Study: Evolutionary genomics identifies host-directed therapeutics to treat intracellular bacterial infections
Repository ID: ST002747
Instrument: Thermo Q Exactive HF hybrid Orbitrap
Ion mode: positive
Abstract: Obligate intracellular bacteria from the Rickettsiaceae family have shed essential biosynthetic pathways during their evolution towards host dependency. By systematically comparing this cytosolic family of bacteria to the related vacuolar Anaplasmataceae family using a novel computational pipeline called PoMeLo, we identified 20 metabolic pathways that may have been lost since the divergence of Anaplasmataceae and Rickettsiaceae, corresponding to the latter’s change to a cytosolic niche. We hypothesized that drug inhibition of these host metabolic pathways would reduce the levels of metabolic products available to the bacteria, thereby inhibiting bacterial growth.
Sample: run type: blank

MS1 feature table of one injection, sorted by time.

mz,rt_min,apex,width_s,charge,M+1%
124.039,8.73,7.7e4,9,-,-
214.109,8.73,1.8e5,9,-,-
123.084,8.73,1.5e5,10,-,-
214.067,8.73,1.2e5,4,-,-
355.070,8.74,5.5e5,4,-,-
453.047,8.74,4.1e5,4,-,-
88.047,8.74,2.5e5,3,-,-
130.050,8.74,1.8e5,5,-,-
197.167,8.74,1.2e5,5,-,-
172.153,8.74,1.1e5,10,-,-
168.123,8.74,9.3e4,6,-,-
91.042,8.74,7.9e4,6,-,-
114.128,8.74,7.5e4,8,-,-
173.061,8.75,1.2e6,3,-,-
301.151,8.75,9.4e5,3,1,16
148.060,8.75,7.7e5,5,-,-
116.071,8.75,6.0e5,7,-,-
134.053,8.75,3.7e5,3,-,-
107.086,8.75,3.2e5,4,-,-
146.165,8.75,3.1e5,3,-,-
174.095,8.75,2.3e5,3,-,-
172.088,8.75,1.8e5,27,-,-
357.071,8.75,1.6e5,3,-,-
92.037,8.75,1.4e5,9,-,-
75.100,8.75,1.2e5,3,-,-
504.135,8.75,1.1e5,3,-,-
208.982,8.75,9.8e4,3,-,-
300.145,8.75,8.6e4,2,-,-
85.051,8.76,8.8e5,3,-,-
104.067,8.76,3.0e5,3,-,-
214.146,8.76,2.4e5,11,-,-
505.142,8.76,2.1e5,3,-,-
84.044,8.76,1.8e5,22,-,-
345.115,8.76,1.2e5,3,-,-
180.125,8.76,9.6e4,6,-,-
232.114,8.76,9.5e4,6,-,-
357.083,8.76,9.1e4,3,-,-
158.023,8.76,8.4e4,10,-,-
443.092,8.76,7.6e4,3,-,-
119.068,8.76,4.9e5,79,-,-
142.004,8.76,1.7e5,14,-,-
149.067,8.76,1.3e5,3,-,-
323.133,8.76,1.2e5,4,-,-
551.024,8.76,1.0e5,5,-,-
293.020,8.77,2.3e5,7,-,-
226.164,8.77,1.8e5,4,-,-
354.063,8.77,8.4e4,3,-,-
377.052,8.78,1.7e5,4,-,-
151.084,8.78,1.3e6,4,-,-
214.100,8.78,6.9e5,27,-,-
475.029,8.78,1.3e5,4,-,-
235.154,8.78,8.7e4,42,-,-
135.084,8.78,8.0e4,3,-,-
195.043,8.79,2.4e5,7,-,-
246.025,8.79,1.6e5,7,-,-
188.176,8.79,1.2e5,5,-,-
97.040,8.79,1.1e5,30,-,-
208.154,8.79,9.8e4,8,-,-
344.002,8.79,9.6e4,5,-,-
114.091,8.80,1.0e6,8,-,-
198.085,8.80,2.8e5,3,-,-
302.975,8.80,2.5e5,5,-,-
324.957,8.80,1.4e5,3,-,-
498.929,8.80,9.9e4,4,-,-
94.077,8.80,9.6e4,12,-,-
422.934,8.80,9.0e4,4,-,-
390.996,8.80,7.5e4,5,-,-
166.120,8.81,3.3e5,3,-,-
400.952,8.81,2.4e5,6,-,-
214.030,8.81,2.1e5,9,-,-
182.140,8.81,1.8e5,2,-,-
113.071,8.81,1.4e5,5,-,-
205.129,8.81,8.0e4,2,-,-
179.128,8.81,7.7e4,3,-,-
196.156,8.82,1.1e5,4,-,-
85.051,8.83,8.0e4,2,-,-
197.168,8.84,1.1e5,3,-,-
214.973,8.85,1.3e5,3,-,-
213.212,8.85,1.3e5,8,-,-
214.112,8.85,1.3e5,8,-,-
73.065,8.85,1.2e5,24,-,-
196.183,8.86,9.9e4,18,-,-
245.095,8.86,8.1e4,9,-,-
136.062,8.87,8.2e5,24,-,-
114.091,8.87,1.0e6,11,-,-
88.070,8.87,1.5e5,5,-,-
72.044,8.87,1.3e5,38,-,-
97.969,8.87,7.5e4,33,-,-
313.889,8.88,1.7e5,13,-,-
261.917,8.88,1.5e5,13,-,-
370.839,8.88,1.3e5,13,-,-
147.113,8.89,1.3e6,3,1,10
142.948,8.89,5.1e5,14,-,-
183.989,8.89,8.7e4,36,-,-
61.040,8.90,7.5e5,48,-,-
389.883,8.90,1.2e5,12,-,-
172.956,8.91,1.3e5,13,-,-
197.167,8.91,1.1e5,5,-,-
196.118,8.91,1.0e5,35,-,-
181.988,8.91,8.5e4,4,-,-
90.977,8.91,8.1e4,8,-,-
64.016,8.91,4.1e5,36,-,-
196.155,8.91,9.1e4,3,-,-
332.933,8.92,1.9e5,13,-,-
450.018,8.92,1.2e5,14,-,-
164.930,8.92,8.9e4,8,-,-
232.114,8.92,8.3e4,5,-,-
223.988,8.93,2.1e5,31,-,-
105.045,8.93,9.9e4,6,-,-
233.122,8.93,9.5e4,3,-,-
228.154,8.93,8.9e4,2,-,-
61.040,8.93,7.8e5,4,-,-
214.147,8.93,2.1e5,4,-,-
196.221,8.93,8.0e4,24,-,-
228.232,8.93,7.7e4,36,-,-
291.907,8.95,4.0e5,13,-,-
184.058,8.95,1.5e5,32,-,-
262.907,8.95,1.4e5,11,-,-
203.150,8.95,1.3e5,5,-,-
214.030,8.96,1.9e5,4,-,-
348.857,8.96,1.7e5,11,-,-
206.102,8.96,8.0e4,40,-,-
226.141,8.97,1.1e5,5,-,-
411.865,8.97,1.1e5,13,-,-
224.128,8.97,9.1e4,7,-,-
227.148,8.97,8.2e4,4,-,-
168.077,8.97,7.5e4,8,-,-
170.012,8.98,1.3e5,2,-,-
214.067,8.98,1.3e5,4,-,-
156.126,8.98,8.5e4,4,-,-
370.052,8.99,2.7e5,4,-,-
240.925,9.00,1.7e5,12,-,-
272.862,9.00,7.5e4,12,-,-
214.149,9.00,1.8e5,3,-,-
142.004,9.00,1.5e5,7,-,-
231.130,9.01,8.7e4,4,-,-
468.029,9.01,7.6e4,6,-,-
116.071,9.02,7.5e5,12,-,-
196.218,9.02,8.5e4,11,-,-
95.049,9.04,6.2e5,13,-,-
362.010,9.04,1.8e5,3,-,-
226.164,9.04,1.4e5,3,-,-
105.045,9.04,9.0e4,7,-,-
135.081,9.05,5.5e5,7,-,-
77.023,9.05,2.4e5,3,-,-
233.059,9.05,1.6e5,3,-,-
162.022,9.05,1.1e5,6,-,-
346.047,9.05,8.9e4,3,-,-
481.968,9.05,8.8e4,4,-,-
615.174,9.05,7.2e5,3,1,28
77.021,9.05,3.6e5,3,-,-
637.156,9.05,3.0e5,3,1,23
459.987,9.05,2.6e5,4,-,-
352.055,9.05,1.2e5,4,-,-
655.153,9.05,1.1e5,3,-,-
450.032,9.05,9.7e4,5,-,-
116.071,9.06,7.8e5,8,-,-
179.048,9.06,7.4e5,6,1,7
557.964,9.06,1.2e5,5,-,-
223.054,9.06,7.8e4,16,-,-
251.069,9.07,1.9e5,3,-,-
231.103,9.07,9.8e4,21,-,-
77.039,9.08,4.6e5,39,-,-
233.122,9.08,7.9e4,14,-,-
196.155,9.10,1.2e5,11,-,-
196.161,9.11,2.9e5,4,-,-
402.170,9.11,8.7e4,4,-,-
142.948,9.12,4.8e5,20,-,-
211.940,9.12,7.8e4,12,-,-
61.040,9.12,8.1e5,6,-,-
214.145,9.12,2.3e5,9,-,-
114.091,9.13,9.6e5,7,-,-
325.043,9.13,1.9e5,6,-,-
214.029,9.13,1.7e5,11,-,-
196.161,9.13,1.7e5,5,-,-
214.112,9.13,1.4e5,5,-,-
197.168,9.13,1.1e5,18,-,-
114.091,9.15,8.8e5,2,-,-
214.035,9.16,1.9e5,6,-,-
411.865,9.16,1.1e5,22,-,-
370.839,9.17,1.9e5,17,-,-
262.907,9.17,1.1e5,17,-,-
95.049,9.18,7.6e5,6,-,-
141.959,9.18,4.8e5,28,-,-
196.184,9.19,8.5e4,10,-,-
214.148,9.19,2.6e5,5,-,-
240.925,9.20,1.6e5,22,-,-
134.045,9.21,4.7e5,6,-,-
313.888,9.21,1.8e5,19,-,-
114.091,9.22,9.7e5,6,-,-
116.071,9.22,7.2e5,15,-,-
91.054,9.22,2.0e5,31,-,-
249.185,9.22,7.9e4,36,-,-
254.159,9.23,2.7e5,3,-,-
211.038,9.24,1.3e5,3,-,-
154.017,9.24,9.7e4,3,-,-
208.982,9.24,7.8e4,21,-,-
132.102,9.26,5.4e5,253,-,-
606.919,9.26,8.6e4,11,-,-
167.074,9.26,7.7e4,4,-,-
444.031,9.26,7.6e4,40,-,-
61.040,9.27,8.9e5,7,-,-
141.958,9.27,4.1e5,3,-,-
196.155,9.27,9.7e4,6,-,-
141.983,9.29,1.2e5,23,-,-
95.049,9.29,7.0e5,5,-,-
233.122,9.29,1.1e5,2,-,-
220.891,9.29,7.8e4,17,-,-
105.045,9.30,1.1e5,2,-,-
157.135,9.31,2.5e5,2,-,-
391.284,9.31,9.0e4,12,-,-
114.091,9.31,1.0e6,7,-,-
95.049,9.31,6.8e5,3,-,-
346.031,9.31,8.2e4,26,-,-
74.096,9.32,1.2e6,2,-,-
760.556,9.32,1.2e5,4,-,-
61.040,9.33,7.5e5,3,-,-
332.933,9.33,2.4e5,24,-,-
253.008,9.33,1.1e5,5,-,-
285.197,9.33,4.6e5,3,1,14
196.155,9.33,1.1e5,3,-,-
141.066,9.33,9.0e4,24,-,-
284.191,9.33,8.4e4,2,-,-
330.170,9.33,8.3e4,6,-,-
97.028,9.34,1.1e5,6,-,-
196.119,9.34,8.1e4,19,-,-
214.148,9.35,2.6e5,12,-,-
105.045,9.35,1.1e5,3,-,-
139.988,9.37,2.8e5,24,-,-
391.884,9.38,1.9e5,9,-,-
196.156,9.38,1.1e5,6,-,-
362.985,9.38,8.9e4,3,-,-
413.866,9.38,8.2e4,14,-,-
158.961,9.39,1.2e5,2,-,-
214.114,9.40,1.7e5,8,-,-
105.045,9.40,1.3e5,5,-,-
205.154,9.40,7.5e4,4,-,-
156.077,9.40,1.0e6,4,1,8
214.034,9.40,1.9e5,7,-,-
389.883,9.40,1.9e5,10,-,-
236.957,9.41,3.4e5,21,-,-
110.071,9.41,1.5e5,10,-,-
334.934,9.41,1.1e5,13,-,-
197.167,9.41,1.0e5,13,-,-
546.811,9.41,1.0e5,5,-,-
350.858,9.41,9.9e4,8,-,-
196.183,9.41,9.2e4,7,-,-
470.816,9.41,9.1e4,6,-,-
348.857,9.42,2.9e5,8,-,-
448.834,9.42,1.7e5,6,-,-
238.952,9.42,1.4e5,18,-,-
295.903,9.42,1.0e5,10,-,-
196.119,9.42,8.4e4,18,-,-
468.816,9.42,8.3e4,10,-,-
393.879,9.42,7.6e4,12,-,-
446.834,9.42,1.7e5,6,-,-
293.907,9.43,2.2e5,12,-,-
142.004,9.43,1.6e5,14,-,-
144.982,9.44,7.6e5,25,1,6
116.071,9.44,6.5e5,9,-,-
196.161,9.44,2.3e5,9,-,-
508.003,9.44,7.7e4,3,-,-
156.077,9.45,9.5e5,5,-,-
102.128,9.45,6.4e5,46,-,-
132.077,9.45,2.6e5,51,-,-
214.973,9.45,1.1e5,4,-,-
213.212,9.45,1.0e5,13,-,-
231.103,9.45,8.5e4,8,-,-
84.044,9.45,1.5e5,40,-,-
114.055,9.45,1.4e5,61,-,-
114.091,9.46,9.9e5,19,-,-
180.150,9.47,1.2e6,3,-,-
204.145,9.47,7.8e5,4,-,-
137.141,9.47,6.9e5,3,-,-
432.036,9.47,2.2e5,4,-,-
334.059,9.47,1.9e5,4,-,-
77.109,9.47,1.6e5,3,-,-
282.087,9.47,1.4e5,2,-,-
284.088,9.47,1.3e5,2,-,-
581.254,9.47,1.1e5,2,-,-
434.036,9.47,1.0e5,5,-,-
164.130,9.47,1.0e5,2,-,-
203.138,9.47,9.8e4,4,-,-
232.114,9.47,8.8e4,5,-,-
87.044,9.47,8.4e4,3,-,-
310.222,9.47,7.7e4,11,-,-
123.114,9.47,8.0e5,3,-,-
363.318,9.47,7.1e5,2,-,-
165.136,9.47,5.2e5,3,-,-
146.165,9.47,3.9e5,2,-,-
461.295,9.47,2.7e5,3,-,-
336.059,9.47,2.1e5,3,-,-
122.108,9.47,1.7e5,3,-,-
362.312,9.47,1.7e5,2,-,-
328.011,9.47,1.2e5,4,-,-
136.135,9.47,1.1e5,3,-,-
532.013,9.47,9.2e4,4,-,-
164.152,9.47,8.8e4,3,-,-
365.229,9.47,7.9e4,2,-,-
301.115,9.48,1.1e5,4,-,-
338.055,9.48,7.8e4,2,-,-
143.959,9.49,1.2e5,15,-,-
182.855,9.49,8.6e4,3,-,-
302.121,9.49,6.7e5,4,-,-
530.012,9.49,1.3e5,5,-,-
115.075,9.50,8.0e4,17,-,-
214.035,9.51,1.9e5,9,-,-
95.049,9.52,8.6e5,15,-,-
132.077,9.52,2.5e5,6,-,-
389.883,9.52,1.1e5,5,-,-
446.834,9.52,9.6e4,3,-,-
334.933,9.52,8.9e4,5,-,-
348.857,9.52,1.6e5,3,-,-
197.167,9.53,1.1e5,5,-,-
232.114,9.53,1.0e5,4,-,-
370.839,9.53,9.8e4,3,-,-
233.122,9.53,9.5e4,3,-,-
116.082,9.53,7.6e4,7,-,-
116.107,9.53,7.5e4,7,-,-
72.044,9.55,1.1e5,32,-,-
196.183,9.55,8.5e4,13,-,-
147.113,9.56,8.2e5,2,1,7
355.154,9.56,5.7e5,2,1,17
91.125,9.56,4.6e5,2,-,-
130.086,9.56,2.8e5,4,-,-
137.152,9.56,2.1e5,2,-,-
217.107,9.56,1.6e5,74,-,-
156.160,9.56,1.6e5,2,-,-
213.098,9.56,1.4e5,2,-,-
137.130,9.56,1.3e5,3,-,-
405.036,9.56,1.2e5,3,-,-
162.022,9.56,1.0e5,4,-,-
88.076,9.56,8.0e5,30,-,-
179.048,9.56,7.0e5,5,1,6
177.145,9.56,6.9e5,3,-,-
154.157,9.56,5.8e5,3,-,-
151.079,9.56,2.6e5,13,-,-
135.081,9.56,2.4e5,13,-,-
90.118,9.56,2.2e5,2,-,-
307.059,9.56,1.8e5,3,-,-
309.059,9.56,1.1e5,3,-,-
255.088,9.56,1.1e5,3,-,-
286.182,9.57,1.2e6,2,1,9
152.108,9.57,5.7e5,13,-,-
285.175,9.57,2.3e5,2,-,-
308.091,9.57,1.9e5,17,-,-
89.071,9.57,1.6e5,36,-,-
275.122,9.57,1.4e5,3,-,-
61.076,9.57,1.3e5,6,-,-
324.059,9.57,1.1e5,6,-,-
180.125,9.57,1.0e5,13,-,-
93.074,9.58,1.2e6,8,-,-
364.065,9.58,2.4e5,6,-,-
102.055,9.58,1.5e5,49,-,-
112.051,9.58,1.3e5,10,-,-
197.167,9.58,9.3e4,6,-,-
196.154,9.58,8.8e4,4,-,-
214.064,9.59,9.1e4,3,-,-
140.141,9.60,1.3e6,2,-,-
213.077,9.60,7.7e4,6,-,-
77.039,9.61,5.1e5,14,-,-
196.161,9.61,1.8e5,3,-,-
214.058,9.61,1.1e5,5,-,-
116.071,9.61,1.1e6,4,-,-
133.097,9.61,8.6e5,3,1,5
123.114,9.61,7.6e5,3,-,-
139.135,9.61,2.6e5,3,-,-
122.131,9.61,2.4e5,2,-,-
122.108,9.61,1.3e5,2,-,-
362.985,9.61,8.9e4,6,-,-
186.077,9.61,7.8e4,6,-,-
162.123,9.61,7.6e4,3,-,-
115.087,9.62,2.1e5,3,-,-
841.950,9.62,1.5e5,3,-,-
206.055,9.62,1.0e5,14,-,-
178.035,9.62,7.9e4,9,-,-
214.146,9.63,3.0e5,13,-,-
214.115,9.63,1.0e5,5,-,-
437.133,9.63,1.3e5,2,-,-
508.003,9.64,8.0e4,30,-,-
214.032,9.65,2.9e5,24,-,-
261.037,9.65,1.4e5,4,-,-
105.045,9.65,1.2e5,7,-,-
95.049,9.65,8.6e5,8,-,-
278.063,9.65,1.6e5,5,-,-
231.130,9.65,1.0e5,5,-,-
214.972,9.65,1.0e5,14,-,-
208.982,9.65,7.5e4,15,-,-
214.066,9.66,1.4e5,3,-,-
142.004,9.67,1.5e5,4,-,-
283.019,9.67,9.8e4,6,-,-
536.165,9.67,9.0e4,10,-,-
841.532,9.67,8.1e4,3,-,-
842.201,9.67,7.6e4,4,-,-
428.036,9.68,5.0e5,73,-,-
142.948,9.68,3.4e5,24,-,-
98.984,9.68,1.9e5,23,-,-
240.925,9.68,9.9e4,9,-,-
196.220,9.68,8.2e4,29,-,-
768.121,9.68,7.8e4,6,-,-
